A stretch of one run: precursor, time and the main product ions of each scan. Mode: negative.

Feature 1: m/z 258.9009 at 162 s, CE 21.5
99.9242 51
200.8582 1000

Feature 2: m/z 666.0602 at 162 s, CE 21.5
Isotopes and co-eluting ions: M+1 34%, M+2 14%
74.0087 57
87.0951 13
118.8944 12
124.1163 15
293.9917 13
487.1160 14
666.0601 1000

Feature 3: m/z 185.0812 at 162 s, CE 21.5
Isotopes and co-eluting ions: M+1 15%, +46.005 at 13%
97.0642 57
99.9247 80
123.0803 114
125.0959 110
138.8889 104
139.8887 101
140.8664 62
140.8991 243
141.0548 54
141.0910 1000
141.9043 67
142.0936 50
154.9939 55
156.8941 175
167.0700 70
185.0813 781

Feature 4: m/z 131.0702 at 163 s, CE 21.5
68.8997 927
85.0645 101
87.0437 231
98.9380 62
99.9243 357
113.0233 56
113.9250 1000
116.9573 30
131.0701 283

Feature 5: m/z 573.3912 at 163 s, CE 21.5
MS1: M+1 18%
57.0423 58
80.0491 22
242.0794 38
272.1517 20
288.2927 844
383.3408 24
503.7781 24
513.2914 47
513.3691 1000
551.5851 25

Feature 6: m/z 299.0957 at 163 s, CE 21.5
75.0074 28
99.9242 22
115.9189 31
116.9272 154
121.9755 18
126.8590 19
197.8609 15
199.8504 22
255.1070 31
256.0999 17
299.0957 1000

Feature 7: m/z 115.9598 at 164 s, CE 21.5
99.9244 1000
115.9607 67

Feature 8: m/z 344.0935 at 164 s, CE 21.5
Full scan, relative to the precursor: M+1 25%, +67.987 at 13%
65.0573 77
65.8932 83
89.0580 78
91.9198 79
91.9297 122
92.9276 99
99.9244 488
100.9319 119
115.9193 417
116.9274 101
144.9225 455
147.9204 93
148.9179 153
149.9357 642
193.9257 432
209.8675 191
299.0957 1000
336.6869 86

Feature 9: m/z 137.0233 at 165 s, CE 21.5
71.0651 105
71.0714 330
71.0754 211
71.0786 154
93.0332 707
99.9245 151
112.0593 102
137.0236 1000

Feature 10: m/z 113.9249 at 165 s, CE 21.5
57.9684 6
68.9943 155
69.9976 153
97.9300 113
113.9249 1000

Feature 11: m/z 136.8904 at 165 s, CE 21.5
54.9648 7
59.9425 7
70.9610 19
70.9653 30
93.0332 73
99.9246 10
112.0152 7
136.8906 1000

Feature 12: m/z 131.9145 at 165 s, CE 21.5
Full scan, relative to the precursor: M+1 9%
99.9243 75
100.9322 63
115.9194 1000

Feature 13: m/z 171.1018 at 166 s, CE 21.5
70.0214 90
70.0255 499
109.0643 91
113.9252 73
114.9329 77
115.9193 51
125.0958 61
127.0750 835
127.1114 185
171.1018 1000

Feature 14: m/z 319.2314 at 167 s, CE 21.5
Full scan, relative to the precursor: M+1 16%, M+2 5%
54.0823 5
79.9527 12
79.9571 12
138.9141 5
160.8409 18
170.8324 9
199.8501 8
225.7973 14
243.8134 12
260.8539 6
274.7908 10
275.7874 25
285.2616 6
319.2314 1000

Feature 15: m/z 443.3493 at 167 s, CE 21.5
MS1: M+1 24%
75.0074 104
102.0546 1000
199.8499 162
241.8195 100
339.3377 96

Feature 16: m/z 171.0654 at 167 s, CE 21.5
59.0123 92
69.9949 618
107.8745 53
109.0647 119
111.0798 69
115.9197 79
127.0752 1000
127.1116 120
136.8901 126
171.0659 366

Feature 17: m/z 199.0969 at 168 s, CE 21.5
72.9970 79
96.9247 295
97.9302 161
99.9245 252
108.9245 74
110.9414 232
137.0958 118
152.9986 78
155.1067 1000
155.8921 165
156.8938 257
162.8381 190
164.8350 161
182.8570 134
199.0966 627

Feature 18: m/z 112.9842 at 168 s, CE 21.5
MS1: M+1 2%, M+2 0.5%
68.9943 1000
112.9842 94

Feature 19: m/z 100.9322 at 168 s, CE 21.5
99.9244 292
100.9013 6
100.9246 241
100.9322 1000
100.9667 6

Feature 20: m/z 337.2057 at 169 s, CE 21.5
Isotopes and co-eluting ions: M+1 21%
70.3754 19
75.0072 6
246.8236 14
337.2056 1000

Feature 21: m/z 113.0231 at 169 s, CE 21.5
68.9943 1000

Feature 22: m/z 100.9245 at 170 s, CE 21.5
69.0441 222
83.9294 27
100.9247 1000

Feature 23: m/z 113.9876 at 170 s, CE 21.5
68.9942 1000
69.9976 810
87.9298 40
92.9983 36
97.9299 741
113.9877 174

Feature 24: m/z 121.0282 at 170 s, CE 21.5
53.0648 18
94.0283 43
121.0282 1000

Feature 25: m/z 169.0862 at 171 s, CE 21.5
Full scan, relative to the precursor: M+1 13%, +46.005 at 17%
71.0487 53
125.0592 63
125.0959 1000
134.8934 67
144.0543 25
169.0861 350

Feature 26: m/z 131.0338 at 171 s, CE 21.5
59.0123 38
85.0644 118
87.0437 262
93.0528 28
98.9375 57
99.9244 344
113.9250 1000
131.0337 156

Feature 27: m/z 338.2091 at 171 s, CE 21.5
52.9531 18
64.9657 17
70.0648 15
71.0708 56
71.0752 31
71.0784 32
260.7535 16
304.1180 17
338.2091 1000

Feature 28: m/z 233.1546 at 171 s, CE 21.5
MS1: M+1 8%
83.0486 15
90.0248 6
129.0184 7
159.0654 9
188.9410 18
233.1543 1000

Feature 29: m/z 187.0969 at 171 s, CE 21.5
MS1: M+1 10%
59.0125 18
94.0283 11
99.9245 26
100.9319 11
107.9008 12
113.9249 11
116.9275 24
125.0959 477
126.0996 31
142.8974 29
143.0700 17
143.8979 43
158.8923 43
159.8930 47
169.0860 27
187.0969 1000

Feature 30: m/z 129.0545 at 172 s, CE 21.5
53.0349 194
79.9695 193
84.9835 241
85.0280 766
99.9243 1000
101.0234 195
129.0543 393

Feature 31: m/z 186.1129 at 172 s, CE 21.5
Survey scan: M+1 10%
97.0643 21
110.8486 21
125.0959 674
127.8886 39
139.8887 36
141.9045 34
142.0943 45
142.8972 40
143.1066 24
158.8921 78
169.0866 28
186.1127 1000

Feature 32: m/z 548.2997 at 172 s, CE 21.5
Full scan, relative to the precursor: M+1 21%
60.9234 53
268.3040 38
279.2330 919
285.8380 34
398.3632 37
498.7154 39
502.2556 65
548.2994 1000

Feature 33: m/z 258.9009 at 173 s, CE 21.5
69.4600 46
99.9242 41
200.8583 1000

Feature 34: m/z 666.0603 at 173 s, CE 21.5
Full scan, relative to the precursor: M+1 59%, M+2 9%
70.0472 30
70.0515 75
74.0086 60
277.1500 12
444.2076 15
524.5162 12
666.0599 1000

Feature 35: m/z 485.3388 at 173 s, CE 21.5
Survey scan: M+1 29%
53.9275 28
214.0481 40
288.2926 1000
337.2046 22
485.3388 343

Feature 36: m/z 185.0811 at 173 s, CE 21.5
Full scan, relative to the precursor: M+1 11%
50.0711 58
51.0457 46
72.0975 45
99.9246 92
119.1205 52
123.0803 105
125.0958 189
127.8885 71
139.8884 49
140.8667 67
140.8989 235
141.0909 1000
141.9060 58
156.8831 55
156.8933 281
185.0813 776

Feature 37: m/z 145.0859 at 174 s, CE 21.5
83.0489 25
99.9244 58
100.9322 783
101.0594 32
101.9324 77
115.9194 1000
116.9194 105
116.9273 49

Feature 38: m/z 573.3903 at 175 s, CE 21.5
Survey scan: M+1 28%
57.0423 52
242.0795 27
288.2927 706
513.3692 1000

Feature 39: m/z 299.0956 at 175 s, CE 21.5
75.0072 18
90.9226 15
99.9250 23
115.9197 29
116.9273 171
149.9361 12
198.0698 13
199.8493 18
243.3066 13
255.1044 30
299.0957 1000

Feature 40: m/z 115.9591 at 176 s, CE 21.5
99.9243 1000
115.9599 76

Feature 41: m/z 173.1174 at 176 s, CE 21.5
59.0123 154
71.0124 41
71.0723 126
71.0764 77
71.0797 58
85.9450 115
99.0070 60
99.9244 888
100.9323 291
111.0802 906
115.9194 794
116.9272 1000
127.1118 61
129.0537 42
129.0909 62
129.8780 385
129.9350 173
173.1171 734

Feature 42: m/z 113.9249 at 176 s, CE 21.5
57.9524 5
68.9942 158
69.9976 155
97.9299 110
113.9249 1000

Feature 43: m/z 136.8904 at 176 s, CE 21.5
70.9650 45
93.0333 51
136.8905 1000

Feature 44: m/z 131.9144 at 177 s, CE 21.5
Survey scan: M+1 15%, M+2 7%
99.9243 61
100.9322 58
115.9194 1000

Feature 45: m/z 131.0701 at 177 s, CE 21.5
71.0669 43
71.0724 107
71.0760 70
71.0794 55
85.0643 132
87.0438 271
96.0234 30
98.9376 67
99.9243 267
113.9249 1000
131.0701 278

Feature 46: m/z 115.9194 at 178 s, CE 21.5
99.9243 118
115.9194 1000

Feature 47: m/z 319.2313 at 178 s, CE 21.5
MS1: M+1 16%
68.8858 260
73.8896 10
131.8245 11
152.8157 9
160.8414 25
225.7982 16
243.8113 18
274.7901 14
275.7857 21
319.2314 1000

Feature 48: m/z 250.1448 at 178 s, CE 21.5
100.9723 18
103.9185 39
129.0177 23
162.8416 21
204.9791 27
250.1447 1000

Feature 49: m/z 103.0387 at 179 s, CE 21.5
57.0331 743
99.9244 309
100.9245 1000
103.0386 434

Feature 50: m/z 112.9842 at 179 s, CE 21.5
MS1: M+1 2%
68.9942 1000
112.9843 102

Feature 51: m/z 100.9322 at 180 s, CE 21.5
99.9243 274
100.9023 6
100.9247 241
100.9322 1000
100.9651 8

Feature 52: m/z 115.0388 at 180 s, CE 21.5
68.9943 60
97.9299 79
99.9243 1000

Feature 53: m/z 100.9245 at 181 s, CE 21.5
99.9243 305
100.8983 6
100.9246 257
100.9321 1000

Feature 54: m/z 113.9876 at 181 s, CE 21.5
68.9942 1000
69.9976 918
70.8932 135
70.8975 89
91.9182 38
97.9298 736
113.9878 204

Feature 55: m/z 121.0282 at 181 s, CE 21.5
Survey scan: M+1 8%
64.5038 19
70.5991 137
71.5228 19
74.2609 22
80.8196 20
94.0284 64
121.0282 1000

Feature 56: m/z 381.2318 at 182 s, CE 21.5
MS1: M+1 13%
91.0148 7
239.7298 9
381.2318 1000

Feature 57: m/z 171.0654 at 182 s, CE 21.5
62.0669 72
70.0239 554
111.0799 74
113.9250 102
115.9194 96
127.0750 1000
127.1116 214
127.9414 74
130.9751 65
171.0654 291

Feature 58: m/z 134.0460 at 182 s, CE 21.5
101.9326 74
115.9196 29
116.9194 1000
117.9174 134
134.0459 227

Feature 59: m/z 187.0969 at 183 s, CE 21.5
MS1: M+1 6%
59.0124 16
98.9375 13
99.9243 27
113.9248 31
115.9190 26
116.9270 18
125.0959 451
126.0993 22
142.8971 19
142.9281 11
143.1067 14
143.8977 30
158.8917 38
159.8929 40
187.0969 1000

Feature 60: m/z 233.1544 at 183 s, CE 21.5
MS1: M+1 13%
83.0486 7
85.0276 6
129.0176 7
159.0652 7
176.9408 7
188.9421 11
233.1543 1000

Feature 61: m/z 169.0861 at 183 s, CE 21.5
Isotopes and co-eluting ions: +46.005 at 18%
57.9932 29
69.0334 32
71.0488 69
81.0695 34
83.0487 44
88.0620 31
97.0644 45
125.0595 81
125.0958 1000
134.8932 41
169.0862 455

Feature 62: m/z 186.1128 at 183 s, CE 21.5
68.8987 136
68.9029 311
97.0648 19
99.9241 33
125.0959 697
127.8879 49
139.8882 57
141.9038 34
142.0947 30
142.8972 26
158.8916 52
169.0859 30
186.1127 1000

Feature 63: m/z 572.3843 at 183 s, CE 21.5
56.9304 54
57.0420 21
224.0696 36
246.1017 23
262.8618 20
287.2863 377
288.2928 117
475.3287 25
512.3628 1000
513.3698 315

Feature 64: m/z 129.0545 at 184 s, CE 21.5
84.9371 168
84.9835 202
85.0281 764
99.9245 1000
129.0547 335

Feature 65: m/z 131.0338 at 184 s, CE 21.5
69.0181 853
85.0643 121
87.0438 257
98.9378 65
99.9244 341
113.9249 1000
118.0899 38
124.0649 36
131.0336 146

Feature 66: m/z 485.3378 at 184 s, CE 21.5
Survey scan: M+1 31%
214.0482 26
288.2927 1000
485.3382 362

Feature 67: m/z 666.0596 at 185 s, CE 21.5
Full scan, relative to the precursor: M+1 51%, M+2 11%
74.0087 54
91.9300 17
118.0895 18
363.2828 20
421.1017 23
500.3688 20
571.6495 19
666.0595 1000

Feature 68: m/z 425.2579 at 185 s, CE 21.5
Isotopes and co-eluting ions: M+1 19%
50.0153 13
70.9286 86
238.2793 15
245.2905 15
425.2579 1000

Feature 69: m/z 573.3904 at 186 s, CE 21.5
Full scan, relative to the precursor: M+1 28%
57.0423 56
224.0689 21
288.2927 388
513.3691 1000

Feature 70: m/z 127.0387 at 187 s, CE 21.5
53.4603 185
70.8055 1000
73.3461 172
83.0487 607
94.2947 184
111.2390 174
127.0390 249

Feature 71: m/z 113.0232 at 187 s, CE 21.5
68.9942 1000

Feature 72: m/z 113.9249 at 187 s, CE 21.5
50.9947 6
68.9942 176
69.9976 157
97.9299 104
113.9249 1000

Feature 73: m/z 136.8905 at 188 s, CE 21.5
93.0331 72
136.8905 1000

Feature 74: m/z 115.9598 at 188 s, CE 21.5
99.9243 1000

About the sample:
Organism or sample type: Solanum lycopersicum
Instrument: Thermo Q Exactive Plus Orbitrap
Preparation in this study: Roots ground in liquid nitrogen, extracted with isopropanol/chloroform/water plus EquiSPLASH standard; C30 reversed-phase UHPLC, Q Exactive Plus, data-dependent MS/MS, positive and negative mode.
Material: roots
Strain: Moneymaker
Treatment: control (no waterlogging)
Method: C30 reversed phase, negative mode
Extract: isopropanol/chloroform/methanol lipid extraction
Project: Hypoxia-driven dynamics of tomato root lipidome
